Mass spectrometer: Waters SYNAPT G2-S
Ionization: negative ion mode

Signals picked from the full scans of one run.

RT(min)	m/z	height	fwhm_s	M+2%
7.37	191.018	2.1e2	20	-
7.45	265.145	1.1e3	20	-
7.45	359.207	1.1e3	25	-
7.45	328.158	9.8e2	16	-
7.45	393.191	8.0e2	28	-
7.45	212.001	2.9e2	71	-
7.51	209.155	8.7e2	20	-
7.51	351.162	4.8e2	40	-
7.51	371.207	3.9e2	28	-
7.51	242.943	3.7e2	52	-
7.51	237.148	2.5e2	25	-
7.59	361.223	1.1e3	16	-
7.59	329.194	2.6e2	33	-
7.59	483.295	2.2e2	41	-
7.65	257.176	8.3e2	16	-
7.65	221.155	7.9e2	25	-
7.65	469.278	5.8e2	40	-
7.65	425.253	4.7e2	20	-
7.70	473.276	7.2e2	28	-
7.70	225.069	3.6e2	28	-
7.70	459.297	2.7e2	20	-
7.70	233.155	2.0e2	28	-
7.78	395.245	6.7e2	53	-
7.78	361.166	5.5e2	28	-
7.78	283.191	4.8e2	20	-
7.78	281.122	4.4e2	48	-
7.78	600.225	3.3e2	43	-
7.78	597.133	2.4e2	28	-
7.78	148.919	2.3e2	68	-
7.78	134.061	1.9e2	16	-
7.78	239.076	1.8e2	25	-
7.84	279.614	1.1e3	31	-
7.84	343.212	8.5e2	25	-
7.84	481.280	5.9e2	56	-
7.84	461.158	3.8e2	16	-
7.84	529.147	3.4e2	25	-
7.84	465.101	3.2e2	28	-
7.84	256.846	2.7e2	116	-
7.84	337.184	2.5e2	68	-
7.84	157.931	1.8e2	68	-
7.84	176.859	1.6e2	77	-
7.92	441.253	8.0e2	16	-
7.92	183.012	5.9e2	33	-
7.92	323.187	3.9e2	23	-
7.92	248.080	2.8e2	31	-
7.92	191.020	2.0e2	69	-
7.98	174.864	3.1e2	109	-
7.98	340.199	1.5e2	28	-
8.11	238.835	2.8e2	40	-
8.11	614.820	2.4e2	31	-
8.11	263.103	1.6e2	36	-
8.17	485.276	1.1e3	20	-
8.17	289.619	7.1e2	36	-
8.17	146.923	3.4e2	48	-
8.25	529.304	5.1e2	21	-
8.25	340.204	4.8e2	31	-
8.25	311.223	4.3e2	16	-
8.25	351.219	2.7e2	33	-
8.31	315.254	1.1e3	16	-
8.31	343.248	8.0e2	12	-
8.31	295.137	6.2e2	25	-
8.31	150.916	6.1e2	81	-
8.31	489.275	3.2e2	25	-
8.31	411.238	2.2e2	25	-
8.31	165.979	2.1e2	48	-
8.31	112.052	1.8e2	28	-
8.31	168.990	1.5e2	36	-
8.38	271.062	8.1e2	16	-
8.38	271.227	6.6e2	25	-
8.44	327.188	9.3e2	33	-
8.44	129.976	4.3e2	36	-
8.44	330.879	1.7e2	25	-
8.52	473.281	1.0e3	36	-
8.52	192.929	4.9e2	145	-
8.52	165.043	1.3e2	40	-
8.58	251.131	6.5e2	15	-
8.58	196.907	2.6e2	41	-
8.58	308.198	2.0e2	36	-
8.58	818.779	1.4e2	36	-
8.64	349.203	3.7e2	15	-
8.71	309.173	6.6e2	40	-
8.71	146.939	5.9e2	152	-
8.71	102.949	3.8e2	137	-
8.77	146.923	4.3e2	104	-
8.85	464.877	2.7e2	48	-
8.85	562.807	2.4e2	49	-
8.91	310.176	2.0e2	28	-
8.99	118.932	3.2e2	48	-
8.99	249.962	2.3e2	36	-
8.99	104.929	1.9e2	36	-
9.04	309.152	4.6e2	48	-
9.04	365.230	3.3e2	45	-
9.04	295.227	3.2e2	56	-
9.04	121.029	2.4e2	64	-
9.04	231.931	2.2e2	140	-
9.04	415.269	2.0e2	23	-
9.10	328.903	7.1e2	129	-
9.18	266.151	6.1e2	56	-
9.18	353.199	3.5e2	20	-
9.18	342.199	3.1e2	33	-
9.24	407.186	1.1e3	56	-
9.24	772.717	2.2e2	41	-
9.32	698.779	6.0e2	16	-
9.32	187.098	3.6e2	56	-
9.32	264.855	3.1e2	36	-
9.32	171.947	2.7e2	35	-
9.32	172.957	2.3e2	65	-
9.32	107.050	1.6e2	28	-
9.38	394.890	8.5e2	57	-
9.38	377.272	7.9e2	65	-
9.38	258.916	6.1e2	68	-
9.38	311.201	5.8e2	28	-
9.38	240.911	4.6e2	40	-
9.38	176.895	4.2e2	48	-
9.38	462.877	3.1e2	56	-
9.38	798.727	3.0e2	28	-
9.38	818.787	2.5e2	61	-
9.38	412.865	2.1e2	25	-
9.38	475.171	2.0e2	20	-
9.46	326.903	7.9e2	68	-
9.46	432.194	7.0e2	44	-
9.46	177.903	5.8e2	121	-
9.46	396.890	5.4e2	104	-
9.46	714.750	4.4e2	81	-
9.46	546.837	4.3e2	48	-
9.46	275.885	2.9e2	73	-
9.46	616.826	2.7e2	43	-
9.46	814.695	2.4e2	20	-
9.46	365.140	2.0e2	25	-
9.51	256.846	1.2e3	28	-
9.51	216.854	1.1e3	44	-
9.51	114.934	1.1e3	40	-
9.51	410.860	9.4e2	68	-
9.51	190.929	8.1e2	60	-
9.51	195.906	6.3e2	28	-
9.51	782.740	6.3e2	93	-
9.51	294.830	5.6e2	40	-
9.51	614.821	5.2e2	69	-
9.51	568.819	4.6e2	52	-
9.51	142.928	4.0e2	45	-
9.51	834.758	3.7e2	53	-
9.51	172.993	3.3e2	23	-
9.51	784.744	2.9e2	23	-
9.51	816.691	2.7e2	50	-
9.51	260.917	2.7e2	136	-
9.51	196.025	2.6e2	96	-
9.51	212.003	2.5e2	76	-
9.51	180.900	2.5e2	37	-
9.51	368.797	1.9e2	32	-
9.57	740.842	8.0e2	48	-
9.57	478.846	7.5e2	61	-
9.57	327.128	6.2e2	24	-
9.57	766.772	5.6e2	40	-
9.57	433.188	5.3e2	56	-
9.57	730.816	4.5e2	53	-
9.57	154.947	4.4e2	56	-
9.57	792.861	4.2e2	28	-
9.57	239.835	4.1e2	63	-
9.57	698.787	3.9e2	48	-
9.57	332.844	3.8e2	61	-
9.57	187.942	3.1e2	137	-
9.57	646.860	2.9e2	24	-
9.57	824.654	2.7e2	28	-
9.57	338.762	2.7e2	32	-
9.57	598.854	2.4e2	50	-
9.57	196.869	2.4e2	28	-
9.57	392.878	2.4e2	73	-
9.57	294.183	1.9e2	53	-
9.57	828.685	1.9e2	33	-
9.65	442.805	5.5e2	68	-
9.65	264.858	5.2e2	28	-
9.65	290.857	5.0e2	61	-
9.65	662.827	4.7e2	48	-
9.65	300.811	3.6e2	37	-
9.65	682.806	3.5e2	106	-
9.65	284.841	3.4e2	40	-
9.65	322.797	3.1e2	52	-
9.65	236.842	2.9e2	48	-
9.65	762.747	2.4e2	24	-
9.65	165.978	2.2e2	124	-
9.71	306.823	1.1e3	60	-
9.71	118.927	8.2e2	48	-
9.71	610.813	7.1e2	33	-
9.71	199.851	6.2e2	44	-
9.71	798.713	5.9e2	56	-
9.71	374.812	5.8e2	33	-
9.71	184.916	5.7e2	60	-
9.71	630.793	5.6e2	61	-
9.71	321.209	4.7e2	37	-
9.71	400.833	3.9e2	37	-
9.71	100.926	3.8e2	141	-
9.71	696.772	3.8e2	24	-
9.71	724.871	3.2e2	56	-
9.71	596.839	3.0e2	84	-
9.71	842.698	2.6e2	76	-
9.71	316.782	1.8e2	28	-
9.79	374.906	7.8e2	28	-
9.79	494.820	7.2e2	68	-
9.79	546.832	7.1e2	20	-
9.79	442.893	6.7e2	57	-
